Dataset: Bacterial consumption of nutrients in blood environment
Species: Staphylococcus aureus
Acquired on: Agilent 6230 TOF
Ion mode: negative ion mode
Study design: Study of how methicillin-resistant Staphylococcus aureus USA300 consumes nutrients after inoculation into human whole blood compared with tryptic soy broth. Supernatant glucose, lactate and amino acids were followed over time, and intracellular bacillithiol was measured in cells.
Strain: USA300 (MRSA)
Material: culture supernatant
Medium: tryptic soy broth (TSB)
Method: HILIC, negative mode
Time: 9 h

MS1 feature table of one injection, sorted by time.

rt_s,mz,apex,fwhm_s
102,377.038,1.6e4,8
102,717.239,1.4e4,5
102,444.095,1.1e4,4
102,733.098,1.1e4,5
102,569.174,1.1e4,6
102,294.995,1.1e4,7
102,435.114,9.7e3,6
102,594.977,7.9e3,6
102,937.022,7.0e3,4
103,1057.885,1.9e4,15
103,460.998,1.9e4,8
103,381.060,1.6e4,8
103,207.810,1.4e4,12
103,705.064,1.2e4,5
103,839.040,1.2e4,5
103,635.124,1.1e4,6
103,496.142,1.0e4,5
103,480.173,1.0e4,5
103,519.167,8.4e3,9
103,580.958,7.6e3,4
103,496.996,6.6e3,5
104,335.040,2.6e4,4
104,512.163,2.0e4,4
104,209.807,2.0e4,13
104,621.107,2.0e4,6
104,363.022,1.9e4,10
104,537.138,1.4e4,9
104,630.191,1.2e4,6
104,607.091,9.4e3,4
104,741.062,7.8e3,4
104,175.983,5.9e3,6
104,643.088,5.8e3,4
104,832.269,5.8e3,5
105,231.097,4.1e4,7
105,437.141,3.8e4,6
105,261.105,3.3e4,5
105,153.867,3.1e4,14
105,465.168,2.9e4,8
105,155.864,2.2e4,15
105,715.278,1.9e4,8
